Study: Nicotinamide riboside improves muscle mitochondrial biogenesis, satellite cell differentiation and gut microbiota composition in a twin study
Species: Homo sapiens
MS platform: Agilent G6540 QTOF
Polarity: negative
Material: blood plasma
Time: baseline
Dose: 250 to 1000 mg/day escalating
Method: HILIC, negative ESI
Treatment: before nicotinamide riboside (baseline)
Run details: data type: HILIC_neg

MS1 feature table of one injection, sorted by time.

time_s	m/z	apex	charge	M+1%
301	540.993	9.9e2	-	-
301	544.992	9.2e2	-	-
301	452.993	9.2e2	-	-
302	230.987	1.4e3	-	-
302	394.982	1.3e3	-	-
302	512.993	1.2e3	-	-
302	500.997	1.2e3	-	-
302	368.989	1.2e3	-	-
302	450.995	1.2e3	-	-
302	472.999	1.2e3	-	-
302	485.000	1.1e3	-	-
302	250.995	1.1e3	-	-
302	226.996	1.1e3	-	-
302	454.998	1.0e3	-	-
302	494.988	9.9e2	-	-
302	386.989	9.2e2	-	-
302	601.000	9.1e2	-	-
302	586.998	1.3e3	-	-
302	404.997	1.1e3	-	-
302	384.936	1.0e3	-	-
302	532.994	9.7e2	-	-
303	318.987	1.4e3	-	-
303	296.997	1.2e3	-	-
303	508.987	1.2e3	-	-
303	667.000	1.1e3	-	-
303	583.002	1.0e3	-	-
303	406.987	9.3e2	-	-
303	402.994	9.2e2	-	-
303	252.990	9.0e2	-	-
304	522.999	1.4e3	-	-
304	751.002	9.8e2	-	-
304	515.001	9.6e2	-	-
304	599.001	9.5e2	-	-
304	694.994	9.2e2	-	-
304	533.003	9.0e2	-	-
305	438.993	1.1e3	-	-
306	526.994	1.0e3	-	-
306	474.990	9.4e2	-	-
306	332.996	1.0e3	-	-
306	314.993	9.8e2	-	-
306	560.995	9.4e2	-	-
306	428.999	9.3e2	-	-
307	186.104	1.2e3	-	-
307	466.998	9.9e2	-	-
307	544.983	9.7e2	-	-
307	578.996	9.4e2	-	-
309	181.072	1.1e3	-	-
309	423.000	9.4e2	-	-
309	600.994	1.0e3	-	-
309	524.996	9.9e2	-	-
309	134.865	9.6e2	-	-
310	354.997	1.1e3	-	-
310	370.995	1.0e3	-	-
310	460.997	9.9e2	-	-
310	661.001	9.7e2	-	-
310	554.999	9.6e2	-	-
310	490.997	1.4e3	-	-
310	420.990	1.1e3	-	-
310	677.002	9.7e2	-	-
310	735.005	9.0e2	-	-
311	356.996	1.3e3	-	-
311	418.994	1.3e3	-	-
311	470.996	1.1e3	-	-
311	384.995	1.1e3	-	-
312	523.004	1.3e3	-	-
312	284.996	1.1e3	-	-
312	372.998	1.0e3	-	-
312	615.000	9.1e2	-	-
312	473.000	1.2e3	-	-
312	462.995	1.2e3	-	-
312	240.992	1.1e3	-	-
312	644.963	1.1e3	-	-
312	266.991	1.0e3	-	-
312	154.973	1.0e3	-	-
313	436.993	1.3e3	-	-
313	376.989	1.3e3	-	-
313	180.060	1.3e3	-	-
313	302.993	9.7e2	-	-
313	638.998	9.4e2	-	-
313	542.997	9.3e2	-	-
313	298.996	1.1e3	-	-
313	420.994	1.1e3	-	-
313	476.992	1.1e3	-	-
313	332.998	1.0e3	-	-
313	655.000	9.1e2	-	-
314	374.993	1.3e3	-	-
314	268.987	1.3e3	-	-
314	406.989	1.2e3	-	-
314	250.994	1.2e3	-	-
314	580.996	1.2e3	-	-
314	464.998	1.1e3	-	-
314	496.998	1.1e3	-	-
314	388.998	1.1e3	-	-
314	396.993	1.1e3	-	-
314	504.998	1.1e3	-	-
314	430.986	9.8e2	-	-
314	648.997	9.6e2	-	-
314	373.002	9.6e2	-	-
314	669.002	9.4e2	-	-
314	494.992	9.4e2	-	-
314	701.002	9.4e2	-	-
315	467.000	1.4e3	-	-
315	594.979	1.3e3	-	-
315	218.988	1.3e3	-	-
315	300.993	1.2e3	-	-
315	490.990	1.2e3	-	-
315	570.996	9.5e2	-	-
315	637.002	9.4e2	-	-
315	587.004	9.4e2	-	-
315	662.997	9.4e2	-	-
315	632.999	9.1e2	-	-
315	342.985	9.1e2	-	-
315	522.997	1.3e3	-	-
315	370.998	1.2e3	-	-
315	452.997	1.2e3	-	-
315	292.988	1.2e3	-	-
315	482.998	1.1e3	-	-
315	642.999	1.0e3	-	-
315	532.994	1.0e3	-	-
315	537.000	1.0e3	-	-
315	704.991	1.0e3	-	-
315	590.999	9.7e2	-	-
315	620.995	9.5e2	-	-
315	546.997	9.4e2	-	-
315	492.998	9.4e2	-	-
315	756.995	9.2e2	-	-
315	478.989	9.1e2	-	-
316	324.993	1.4e3	-	-
316	350.993	1.4e3	-	-
316	512.997	1.2e3	-	-
316	500.995	1.1e3	-	-
316	280.986	1.1e3	-	-
316	322.996	1.1e3	-	-
316	656.995	1.1e3	-	-
316	286.992	1.0e3	-	-
316	540.992	9.8e2	-	-
316	456.997	9.7e2	-	-
316	588.996	9.3e2	-	-
317	450.998	1.3e3	-	-
317	444.984	1.2e3	-	-
317	572.997	1.2e3	-	-
317	610.994	1.1e3	-	-
317	647.007	9.8e2	-	-
317	559.000	9.5e2	-	-
317	725.001	9.4e2	-	-
317	286.998	9.2e2	-	-
317	394.984	1.4e3	-	-
317	796.999	9.7e2	-	-
317	442.992	9.5e2	-	-
317	320.997	9.3e2	-	-
317	744.988	9.1e2	-	-
318	484.998	1.3e3	-	-
318	356.992	1.2e3	-	-
318	494.980	1.2e3	-	-
318	533.000	1.2e3	-	-
318	402.993	1.1e3	-	-
318	680.993	1.1e3	-	-
318	684.998	1.1e3	-	-
318	383.001	1.0e3	-	-
318	711.004	9.9e2	-	-
318	480.990	9.4e2	-	-
318	340.999	1.3e3	-	-
318	354.990	1.2e3	-	-
318	176.998	1.2e3	-	-
318	312.991	1.0e3	-	-
318	224.998	9.4e2	-	-
318	613.001	9.2e2	-	-
319	505.004	1.3e3	-	-
319	550.995	1.2e3	-	-
319	508.995	1.2e3	-	-
319	672.998	1.1e3	-	-
319	605.001	1.0e3	-	-
319	634.995	9.9e2	-	-
319	584.998	9.8e2	-	-
319	296.994	9.5e2	-	-
320	61.988	1.4e3	-	-
320	424.991	1.3e3	-	-
320	59.014	1.3e3	-	-
320	307.002	1.2e3	-	-
320	332.999	1.1e3	-	-
320	426.989	1.1e3	-	-
320	404.990	1.1e3	-	-
320	362.989	1.0e3	-	-
320	616.998	9.8e2	-	-
320	242.051	9.5e2	-	-
320	761.003	9.3e2	-	-
320	839.007	9.2e2	-	-
320	190.995	9.2e2	-	-
320	212.994	1.2e3	-	-
320	510.997	1.0e3	-	-
320	773.001	9.8e2	-	-
320	574.998	9.1e2	-	-
321	480.996	1.1e3	-	-
321	524.997	1.0e3	-	-
321	472.997	1.3e3	-	-
321	304.994	1.2e3	-	-
321	386.995	1.1e3	-	-
321	518.998	1.0e3	-	-
321	594.967	1.0e3	-	-
321	562.997	1.0e3	-	-
321	618.997	9.8e2	-	-
321	561.003	9.3e2	-	-
322	601.002	1.2e3	-	-
322	334.994	1.2e3	-	-
322	366.994	1.1e3	-	-
322	678.999	9.5e2	-	-
322	674.996	9.1e2	-	-
323	118.993	1.3e3	-	-
323	392.990	1.0e3	-	-
323	568.995	1.0e3	-	-
323	456.990	1.0e3	-	-
323	578.993	9.8e2	-	-
323	286.989	9.5e2	-	-
323	181.061	9.4e2	-	-
323	693.001	9.1e2	-	-
323	444.982	1.3e3	-	-
323	291.003	1.2e3	-	-
323	681.002	1.2e3	-	-
323	506.995	1.2e3	-	-
323	514.994	1.1e3	-	-
323	192.991	1.0e3	-	-
323	254.991	9.9e2	-	-
323	412.996	9.5e2	-	-
323	532.995	9.3e2	-	-
323	544.984	9.1e2	-	-
324	438.998	1.2e3	-	-
324	424.989	1.2e3	-	-
324	447.000	1.2e3	-	-
324	555.002	1.1e3	-	-
324	516.994	1.0e3	-	-
324	529.000	1.0e3	-	-
324	813.000	9.8e2	-	-
324	298.996	9.7e2	-	-
324	366.999	9.5e2	-	-
324	615.007	9.4e2	-	-
324	530.996	1.3e3	-	-
324	478.996	1.3e3	-	-
324	486.995	1.1e3	-	-
324	705.001	9.9e2	-	-
324	256.992	9.9e2	-	-
324	686.996	9.5e2	-	-
324	242.991	9.3e2	-	-
325	430.993	1.3e3	-	-
325	274.994	1.3e3	-	-
325	382.996	1.1e3	-	-
325	436.995	1.1e3	-	-
325	647.003	1.1e3	-	-
325	502.996	1.0e3	-	-
325	384.995	1.0e3	-	-
325	334.989	9.8e2	-	-
325	330.987	9.5e2	-	-
325	378.997	9.1e2	-	-
326	368.993	1.3e3	-	-
326	94.995	1.3e3	-	-
326	474.994	1.2e3	-	-
326	498.996	1.1e3	-	-
326	415.004	1.0e3	-	-
326	373.000	1.0e3	-	-
326	101.024	1.4e3	-	-
326	366.110	1.3e3	-	-
326	552.992	1.3e3	-	-
326	468.994	1.2e3	-	-
326	450.993	1.2e3	-	-
326	434.999	1.1e3	-	-
326	571.001	1.0e3	-	-
326	131.034	9.5e2	-	-
326	602.995	9.4e2	-	-
326	671.000	9.3e2	-	-
326	526.996	9.2e2	-	-
326	627.001	9.2e2	-	-
326	149.045	9.2e2	-	-
327	130.993	1.3e3	-	-
327	336.992	1.1e3	-	-
327	340.996	1.1e3	-	-
327	286.995	1.0e3	-	-
327	614.999	9.8e2	-	-
327	619.004	9.5e2	-	-
327	428.997	9.4e2	-	-
328	534.997	1.2e3	-	-
328	504.998	1.0e3	-	-
328	421.000	9.7e2	-	-
328	547.003	9.0e2	-	-
328	558.992	1.1e3	-	-
328	644.991	9.6e2	-	-
328	410.990	9.5e2	-	-
329	520.998	1.2e3	-	-
329	500.994	1.1e3	-	-
329	448.994	1.0e3	-	-
329	510.994	9.4e2	-	-
330	470.993	1.2e3	-	-
330	406.991	9.8e2	-	-
331	338.994	1.4e3	-	-
331	632.998	1.0e3	-	-
331	837.003	9.3e2	-	-
331	272.997	1.4e3	-	-
331	418.002	1.3e3	-	-
331	559.000	1.0e3	-	-
331	493.001	9.2e2	-	-
331	396.993	9.2e2	-	-
332	330.985	1.0e3	-	-
332	700.994	1.0e3	-	-
332	208.985	9.1e2	-	-
332	318.986	9.1e2	-	-
332	490.992	1.3e3	-	-
332	584.997	1.1e3	-	-
334	356.995	9.6e2	-	-
335	508.986	1.0e3	-	-
335	436.993	9.4e2	-	-
336	484.997	9.4e2	-	-
338	452.923	1.2e3	-	-
339	452.998	9.6e2	-	-
340	354.987	1.0e3	-	-
340	522.995	9.8e2	-	-
340	480.994	9.7e2	-	-
340	566.993	9.6e2	-	-
340	288.993	9.4e2	-	-
341	358.994	1.4e3	-	-
341	632.997	1.2e3	-	-
341	615.002	1.1e3	-	-
341	540.990	9.7e2	-	-
341	581.002	9.2e2	-	-
341	558.985	9.1e2	-	-
342	332.999	1.1e3	-	-
342	604.992	9.6e2	-	-
342	624.997	9.4e2	-	-
342	315.041	9.4e2	-	-
342	582.996	1.2e3	-	-
342	451.000	1.1e3	-	-
342	338.996	1.1e3	-	-
342	511.002	9.6e2	-	-
342	428.999	9.6e2	-	-
342	544.998	9.3e2	-	-
343	376.990	1.4e3	-	-
343	256.987	1.1e3	-	-
343	406.994	1.0e3	-	-
343	600.998	1.0e3	-	-
343	414.998	1.1e3	-	-
343	630.997	1.1e3	-	-
343	306.998	9.2e2	-	-
344	198.050	1.0e3	-	-
344	529.003	9.7e2	-	-
344	661.006	9.4e2	-	-
345	334.993	1.1e3	-	-
345	528.992	1.1e3	-	-
345	384.996	9.9e2	-	-
345	564.999	9.7e2	-	-
345	697.001	9.6e2	-	-
345	794.999	9.5e2	-	-
345	456.992	9.1e2	-	-
345	294.985	1.3e3	-	-
345	502.994	1.3e3	-	-
345	554.998	1.1e3	-	-
345	497.004	9.5e2	-	-
345	372.997	9.2e2	-	-
346	322.994	1.2e3	-	-
346	654.995	1.0e3	-	-
346	615.000	9.9e2	-	-
346	504.998	1.1e3	-	-
346	423.002	1.0e3	-	-
346	594.993	9.8e2	-	-
346	640.998	9.8e2	-	-
347	341.002	1.3e3	-	-
347	336.993	9.8e2	-	-
347	485.001	9.8e2	-	-
347	474.993	9.5e2	-	-
347	399.001	9.1e2	-	-
347	701.003	9.1e2	-	-
348	324.994	1.4e3	-	-
348	679.010	1.3e3	-	-
348	452.997	1.3e3	-	-
348	373.001	1.3e3	-	-
348	228.991	1.2e3	-	-
348	518.995	1.1e3	-	-
348	540.998	1.1e3	-	-
348	613.000	1.0e3	-	-
348	470.998	1.0e3	-	-
348	597.000	1.0e3	-	-
348	550.995	9.9e2	-	-
348	580.997	9.7e2	-	-
348	352.992	9.7e2	-	-
348	487.000	9.5e2	-	-
348	658.997	9.2e2	-	-
348	747.002	9.2e2	-	-
348	450.995	1.3e3	-	-
348	318.991	1.2e3	-	-
348	404.993	1.2e3	-	-
348	472.998	1.2e3	-	-
348	498.996	1.1e3	-	-
348	500.999	1.1e3	-	-
348	762.999	1.0e3	-	-
348	523.002	1.0e3	-	-
348	380.994	9.8e2	-	-
348	456.997	9.7e2	-	-
348	506.995	9.6e2	-	-
348	606.999	9.4e2	-	-
348	516.995	9.4e2	-	-
348	847.002	9.3e2	-	-
348	542.993	9.2e2	-	-
348	729.001	9.1e2	-	-
349	298.993	1.2e3	-	-
